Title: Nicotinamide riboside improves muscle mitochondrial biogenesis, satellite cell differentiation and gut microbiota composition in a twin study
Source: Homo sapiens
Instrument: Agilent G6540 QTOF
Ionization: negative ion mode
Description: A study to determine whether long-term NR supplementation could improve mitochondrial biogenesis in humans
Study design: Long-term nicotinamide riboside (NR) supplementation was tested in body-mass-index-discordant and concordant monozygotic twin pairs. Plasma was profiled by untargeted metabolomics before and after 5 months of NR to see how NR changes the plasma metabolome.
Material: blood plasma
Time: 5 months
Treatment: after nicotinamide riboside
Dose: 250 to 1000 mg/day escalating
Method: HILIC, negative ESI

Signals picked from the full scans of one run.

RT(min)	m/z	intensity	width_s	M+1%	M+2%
12.09	416.994	1.3e3	6	-	-
12.09	542.997	1.1e3	23	-	-
12.09	283.000	1.1e3	18	-	-
12.09	707.009	1.0e3	7	-	-
12.09	583.004	1.0e3	7	-	-
12.09	298.999	8.5e2	4	-	-
12.09	304.999	8.3e2	3	-	-
12.10	631.003	1.1e3	4	-	-
12.10	621.002	1.1e3	17	-	-
12.10	941.011	9.8e2	20	-	-
12.10	527.002	9.7e2	6	-	-
12.11	575.000	1.2e3	21	-	-
12.11	352.995	1.1e3	11	-	-
12.11	673.005	1.1e3	5	-	-
12.11	754.994	9.3e2	6	-	-
12.11	885.003	9.1e2	12	-	-
12.12	410.993	1.2e3	16	-	-
12.12	513.004	1.1e3	6	-	-
12.12	238.996	1.1e3	21	-	-
12.12	753.007	1.1e3	15	-	-
12.12	700.992	1.0e3	7	-	-
12.12	747.010	1.0e3	7	-	-
12.12	869.013	9.5e2	15	-	-
12.12	862.995	8.1e2	6	-	-
12.13	448.999	1.2e3	11	-	-
12.13	260.998	1.0e3	7	-	-
12.13	893.008	9.1e2	23	-	-
12.13	949.010	9.0e2	30	-	-
12.13	764.995	8.2e2	5	-	-
12.13	1025.006	8.1e2	20	-	-
12.14	558.997	1.2e3	48	-	-
12.14	476.994	1.2e3	37	-	-
12.14	517.003	1.2e3	5	-	-
12.14	316.989	1.1e3	6	-	-
12.14	721.004	1.1e3	46	-	-
12.14	927.011	8.4e2	26	-	-
12.14	280.983	8.3e2	4	-	-
12.15	613.002	1.2e3	13	-	-
12.15	512.994	1.1e3	6	-	-
12.15	302.990	1.1e3	29	-	-
12.15	386.993	1.0e3	9	-	-
12.15	224.996	8.6e2	13	-	-
12.16	524.997	1.3e3	77	-	-
12.16	388.995	1.1e3	9	-	-
12.16	757.006	1.0e3	20	-	-
12.16	712.996	9.8e2	10	-	-
12.16	298.996	9.8e2	9	-	-
12.16	923.008	9.4e2	6	-	-
12.16	744.999	8.9e2	6	-	-
12.16	743.011	8.8e2	7	-	-
12.17	360.994	1.2e3	33	-	-
12.17	380.997	1.2e3	32	-	-
12.17	732.998	1.1e3	18	-	-
12.17	246.982	8.7e2	10	-	-
12.17	838.995	8.5e2	2	-	-
12.17	895.015	8.3e2	12	-	-
12.18	417.000	1.2e3	6	-	-
12.18	616.995	1.1e3	10	41	-
12.18	669.000	1.1e3	10	-	-
12.18	767.001	1.1e3	57	-	-
12.18	715.010	9.3e2	6	-	-
12.18	278.994	9.1e2	4	-	-
12.18	290.999	8.8e2	7	-	-
12.18	929.004	8.6e2	13	-	-
12.19	531.001	1.3e3	31	-	-
12.19	455.001	1.2e3	11	-	-
12.19	711.003	1.1e3	92	-	-
12.19	571.000	1.1e3	23	-	-
12.19	508.997	1.0e3	4	-	-
12.19	657.009	9.7e2	4	-	-
12.19	624.997	9.1e2	5	-	-
12.19	729.007	8.9e2	6	-	-
12.20	492.998	1.2e3	12	-	-
12.20	707.003	1.2e3	15	-	-
12.20	633.001	1.1e3	8	-	-
12.20	342.992	1.1e3	26	-	-
12.21	983.004	9.4e2	13	-	-
12.21	971.009	8.6e2	12	-	-
12.21	212.993	8.6e2	4	-	-
12.21	119.036	8.5e2	23	-	-
12.21	836.998	8.1e2	8	-	-
12.22	322.993	1.1e3	8	-	-
12.22	330.999	9.1e2	13	-	-
12.23	458.989	1.2e3	5	-	-
12.23	795.009	1.2e3	12	-	-
12.23	558.991	1.2e3	4	-	-
12.23	797.006	1.1e3	14	-	-
12.23	336.995	1.0e3	7	-	-
12.23	782.999	9.5e2	17	-	-
12.23	906.996	9.3e2	10	-	-
12.23	889.007	9.0e2	24	-	-
12.23	304.992	8.7e2	9	-	-
12.24	496.997	1.2e3	31	-	-
12.24	340.996	1.2e3	6	-	-
12.24	366.997	1.2e3	13	-	-
12.24	511.001	1.1e3	12	-	-
12.24	625.005	1.1e3	9	-	-
12.24	851.004	9.8e2	21	-	-
12.24	763.002	9.4e2	18	-	-
12.24	933.005	8.3e2	29	-	-
12.25	384.997	1.3e3	6	-	-
12.25	687.002	1.1e3	31	-	-
12.25	839.003	8.2e2	5	-	-
12.26	600.998	1.3e3	86	-	-
12.26	435.000	1.2e3	4	-	-
12.26	683.000	1.2e3	25	-	-
12.26	775.003	1.1e3	22	-	-
12.27	717.002	1.2e3	34	-	-
12.27	538.995	1.2e3	18	-	-
12.28	259.000	1.1e3	18	-	-
12.28	777.011	1.0e3	11	-	-
12.28	316.994	9.7e2	6	-	-
12.28	755.012	9.3e2	5	-	-
12.28	781.005	9.0e2	9	-	-
12.28	493.003	9.0e2	5	-	-
12.29	543.003	1.1e3	4	-	-
12.29	761.003	1.0e3	24	-	-
12.29	723.010	9.6e2	4	-	-
12.29	825.004	8.8e2	31	-	-
12.29	871.017	8.4e2	7	-	-
12.30	362.993	1.3e3	18	-	-
12.30	246.998	1.2e3	28	-	-
12.30	304.997	1.2e3	9	-	-
12.30	488.991	1.0e3	7	-	-
12.31	606.997	1.1e3	21	-	-
12.31	690.999	1.0e3	34	-	-
12.31	572.992	9.7e2	5	-	-
12.31	632.998	8.9e2	6	56	-
12.31	1017.005	8.1e2	5	-	-
12.32	630.999	1.2e3	15	-	-
12.32	302.992	1.1e3	7	-	-
12.32	629.003	9.8e2	21	-	-
12.32	759.004	9.7e2	36	-	-
12.32	733.005	8.9e2	7	-	-
12.33	603.001	1.2e3	29	-	-
12.33	509.000	1.1e3	3	-	-
12.33	336.989	1.1e3	5	-	-
12.33	348.998	9.2e2	7	-	-
12.33	624.995	9.1e2	6	-	-
12.33	937.007	8.2e2	13	-	-
12.33	901.008	8.1e2	12	-	-
12.34	601.002	1.1e3	7	-	-
12.34	709.010	1.0e3	4	-	-
12.34	747.000	9.4e2	7	-	-
12.35	352.997	1.3e3	8	-	-
12.35	460.995	1.1e3	15	-	-
12.35	246.983	9.8e2	6	-	-
12.35	883.016	9.0e2	6	-	-
12.36	318.989	1.2e3	9	-	-
12.36	789.005	1.2e3	37	-	-
12.36	728.999	1.0e3	11	-	-
12.36	865.007	1.0e3	67	-	-
12.36	254.989	9.4e2	13	-	-
12.36	421.001	9.3e2	7	-	-
12.37	330.988	9.0e2	8	-	-
12.37	284.998	9.0e2	9	-	-
12.37	867.004	8.8e2	23	-	-
12.37	917.007	8.3e2	17	-	-
12.38	943.011	1.1e3	24	-	-
12.38	602.992	1.0e3	12	-	-
12.38	745.008	9.3e2	9	-	-
12.38	330.993	8.9e2	9	-	-
12.39	400.991	1.2e3	6	-	-
12.39	589.007	1.1e3	7	-	-
12.39	288.993	9.7e2	6	-	-
12.39	258.996	8.4e2	6	-	-
12.40	616.993	1.2e3	4	-	-
12.40	621.008	1.1e3	4	-	-
12.40	851.000	9.6e2	4	-	-
12.42	510.995	1.1e3	11	-	-
12.42	706.996	9.9e2	7	-	-
12.42	304.990	9.2e2	4	-	-
12.42	320.999	9.0e2	6	-	-
12.43	632.994	1.2e3	2	-	-
12.43	780.994	8.9e2	9	-	-
12.43	281.003	8.1e2	12	-	-
12.44	676.992	9.4e2	5	-	-
12.45	256.989	1.1e3	3	-	-
12.45	380.992	8.6e2	4	-	-
